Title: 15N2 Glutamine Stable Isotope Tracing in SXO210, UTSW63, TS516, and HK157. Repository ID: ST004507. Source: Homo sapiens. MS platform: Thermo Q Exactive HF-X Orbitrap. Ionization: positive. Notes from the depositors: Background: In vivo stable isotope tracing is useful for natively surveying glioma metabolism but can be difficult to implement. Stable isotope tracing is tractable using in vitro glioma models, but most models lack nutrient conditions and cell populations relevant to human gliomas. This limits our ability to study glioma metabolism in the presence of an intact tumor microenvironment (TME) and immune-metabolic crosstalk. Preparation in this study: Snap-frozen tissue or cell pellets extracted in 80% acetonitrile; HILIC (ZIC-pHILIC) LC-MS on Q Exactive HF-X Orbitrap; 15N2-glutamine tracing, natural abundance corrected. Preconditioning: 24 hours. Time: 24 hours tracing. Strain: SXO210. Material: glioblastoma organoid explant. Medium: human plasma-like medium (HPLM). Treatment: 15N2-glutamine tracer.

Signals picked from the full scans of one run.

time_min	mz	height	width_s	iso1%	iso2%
9.53	124.087	4.0e5	7	4	-
9.53	320.872	4.9e4	15	-	-
9.53	359.027	4.2e4	61	-	-
9.53	366.025	3.5e4	30	-	-
9.53	89.107	3.3e4	9	-	-
9.55	122.078	1.2e5	20	-	-
9.55	212.153	5.8e4	14	-	-
9.55	222.004	4.2e4	7	-	-
9.55	82.065	3.7e4	29	-	-
9.57	466.138	3.2e4	13	-	-
9.62	109.076	1.5e5	77	-	-
9.62	122.107	8.4e4	15	-	-
9.62	212.037	6.3e4	91	-	-
9.62	249.123	4.2e4	9	-	-
9.62	228.089	3.9e4	15	-	-
9.62	162.899	3.9e4	27	-	-
9.62	151.086	3.7e4	13	-	-
9.62	144.102	3.5e4	14	-	-
9.62	244.128	3.4e4	24	-	-
9.62	172.116	3.2e4	7	-	-
9.62	212.086	2.9e4	14	-	-
9.64	124.087	4.0e5	6	-	-
9.64	233.914	1.1e5	69	-	-
9.64	207.017	9.0e4	65	-	-
9.64	212.089	8.8e4	19	-	-
9.64	103.956	5.9e4	20	-	-
9.64	147.983	4.1e4	16	-	-
9.64	178.985	3.5e4	29	-	-
9.64	288.945	3.3e4	46	-	-
9.66	115.094	4.3e4	27	-	-
9.68	162.076	8.2e4	10	-	-
9.70	400.243	3.0e4	27	-	-
9.72	372.103	5.1e4	13	-	-
9.72	140.003	4.0e4	17	-	-
9.72	388.252	3.6e4	21	-	-
9.72	246.996	3.4e4	24	-	-
9.72	240.094	3.3e4	22	-	-
9.72	103.956	3.2e4	7	-	-
9.72	200.968	3.1e4	27	-	-
9.72	624.234	3.1e4	24	-	-
9.72	158.012	2.9e4	19	-	-
9.74	118.065	5.4e4	19	-	-
9.74	235.079	3.3e4	33	-	-
9.74	158.117	3.2e4	23	-	-
9.76	78.956	3.0e5	108	-	-
9.76	89.071	1.9e5	167	-	-
9.76	98.071	1.8e5	6	-	-
9.76	212.100	1.4e5	28	-	-
9.76	199.000	6.3e4	12	-	-
9.76	111.039	4.4e4	19	-	-
9.76	103.061	4.3e4	24	-	-
9.76	151.096	4.0e4	14	-	-
9.76	190.107	3.1e4	7	-	-
9.76	75.055	3.1e4	14	-	-
9.76	294.876	3.0e4	36	-	-
9.76	140.082	2.9e4	12	-	-
9.76	103.086	2.8e4	17	-	-
9.76	482.403	2.8e4	13	-	-
9.78	122.079	8.3e4	13	-	-
9.78	297.158	3.0e4	21	-	-
9.80	193.001	6.5e4	145	-	-
9.80	131.118	5.3e4	15	-	-
9.80	278.902	4.6e4	38	-	-
9.80	224.112	3.7e4	44	-	-
9.80	220.925	3.5e4	57	-	-
9.80	160.060	3.4e4	13	-	-
9.80	315.066	3.3e4	79	-	-
9.80	126.074	3.2e4	12	-	-
9.82	239.138	3.0e4	21	-	-
9.82	142.086	3.0e4	22	-	-
9.84	225.276	6.9e4	20	-	-
9.84	134.081	3.1e4	44	-	-
9.86	122.079	1.0e5	10	-	-
9.86	118.065	4.5e4	14	-	-
9.86	298.943	3.0e4	12	-	-
9.86	213.093	2.9e4	62	-	-
9.88	73.028	4.9e4	38	-	-
9.88	176.875	3.2e4	33	-	-
9.90	124.087	4.8e5	13	-	-
9.90	118.084	5.7e4	12	-	-
9.90	448.115	4.4e4	52	-	-
9.90	193.133	4.2e4	10	-	-
9.92	296.102	3.3e4	44	-	-
9.92	83.062	3.1e4	20	-	-
9.93	104.992	8.0e4	80	-	-
9.93	133.133	7.8e4	16	-	-
9.93	127.106	3.9e4	41	-	-
9.93	370.120	3.0e4	33	-	-
9.93	197.092	2.8e4	15	-	-
9.95	224.062	2.9e4	66	-	-
9.95	71.060	2.8e4	6	-	-
9.97	76.076	2.5e5	33	-	-
9.97	122.078	1.1e5	12	-	-
9.97	212.038	4.5e4	20	-	-
9.97	236.148	3.2e4	33	-	-
9.97	100.039	3.2e4	33	-	-
9.97	112.895	3.1e4	55	-	-
9.97	153.064	2.8e4	21	-	-
9.99	124.087	4.7e5	10	-	-
9.99	122.056	7.4e4	38	-	-
9.99	99.091	3.0e4	10	-	-
9.99	163.075	3.0e4	16	-	-
10.03	284.221	3.5e4	37	-	-
10.05	164.127	1.8e5	20	-	-
10.05	698.252	2.9e4	24	-	-
10.09	212.099	1.0e5	23	-	-
10.11	118.064	4.7e4	15	-	-
10.11	82.065	2.9e4	51	-	-
10.11	212.000	2.8e4	28	-	-
10.13	139.122	5.4e4	15	-	-
10.13	89.107	3.9e4	15	-	-
10.13	294.876	2.9e4	10	-	-
10.15	122.079	8.9e4	15	-	-
10.15	225.278	8.4e4	28	-	-
10.17	212.098	1.3e5	9	-	-
10.17	212.038	4.0e4	33	-	-
10.17	207.158	3.8e4	12	-	-
10.17	88.087	3.5e4	13	-	-
10.17	134.081	3.4e4	17	-	-
10.17	172.153	3.3e4	22	-	-
10.17	262.980	3.1e4	17	-	-
10.17	452.879	3.0e4	26	-	-
10.21	128.953	3.9e5	102	-	-
10.21	164.128	2.7e5	12	-	-
10.21	212.152	5.2e4	65	-	-
10.21	377.227	4.7e4	13	-	-
10.21	121.065	3.2e4	80	-	-
10.21	250.037	3.1e4	55	-	-
10.21	214.983	2.9e4	63	-	-
10.21	263.086	2.9e4	16	-	-
10.23	144.927	4.2e5	34	-	-
10.23	124.087	3.8e5	9	-	-
10.23	403.181	7.1e4	9	-	-
10.23	200.164	4.6e4	56	-	-
10.23	221.149	4.4e4	23	-	-
10.23	138.055	3.9e4	31	-	-
10.23	154.044	3.8e4	13	-	-
10.25	212.101	1.0e5	12	-	-
10.25	94.929	9.8e4	137	-	-
10.25	118.089	6.8e4	19	-	-
10.25	83.062	3.4e4	16	-	-
10.25	184.919	3.2e4	29	-	-
10.27	114.091	6.1e5	20	-	-
10.27	212.104	3.1e4	15	-	-
10.28	188.092	4.3e4	16	-	-
10.28	164.930	3.7e4	27	-	-
10.30	288.945	3.0e4	17	-	-
10.32	124.087	3.3e5	5	-	-
10.32	590.423	4.6e4	36	-	-
10.34	142.948	6.2e4	30	-	-
10.34	246.996	3.0e4	34	-	-
10.36	344.227	3.4e4	104	-	-
10.36	206.991	2.9e4	59	-	-
10.40	149.023	5.2e5	7	-	-
10.40	448.117	4.8e4	28	-	-
10.40	313.112	4.1e4	8	-	-
10.40	158.922	4.0e4	30	-	-
10.40	187.107	3.8e4	6	-	-
10.40	123.079	3.7e4	59	-	-
10.40	387.148	2.9e4	45	-	-
10.42	181.028	7.5e5	27	-	-
10.42	98.071	3.0e5	5	-	-
10.42	101.071	2.1e5	5	-	-
10.42	160.901	1.8e5	83	-	-
10.42	75.055	5.6e4	6	-	-
10.42	140.081	5.0e4	7	-	-
10.42	132.076	4.4e4	32	-	-
10.42	299.060	4.1e4	35	-	-
10.42	126.066	3.9e4	8	-	-
10.42	199.001	2.9e4	40	-	-
10.42	158.012	2.8e4	10	-	-
10.44	72.081	4.1e4	16	-	-
10.46	389.229	3.0e4	42	-	-
10.48	124.087	4.1e5	5	-	-
10.48	226.143	3.6e4	9	-	-
10.48	153.065	3.1e4	18	-	-
10.48	111.044	2.9e4	34	-	-
10.50	122.096	4.3e4	10	-	-
10.52	180.903	4.0e4	15	-	-
10.52	297.158	3.2e4	35	-	-
10.54	124.087	4.4e5	13	-	-
10.54	212.090	8.1e4	15	-	-
10.54	212.089	7.5e4	19	-	-
10.54	166.086	3.2e4	19	-	-
10.54	403.182	3.1e4	8	-	-
10.54	240.094	3.0e4	54	-	-
10.58	142.086	2.9e4	55	-	-
10.62	203.150	1.4e5	19	-	-
10.63	149.023	6.1e5	23	-	-
10.63	142.938	2.4e5	7	-	-
10.63	158.912	1.7e5	12	-	-
10.63	180.894	1.6e5	13	-	-
10.63	164.920	1.3e5	13	-	-
10.63	263.086	1.3e5	6	-	-
10.63	278.860	1.1e5	7	-	-
10.63	331.052	1.1e5	6	-	-
10.63	262.887	9.2e4	7	-	-
10.63	196.868	8.8e4	13	-	-
10.63	160.060	6.6e4	6	-	-
10.63	180.086	6.4e4	16	-	-
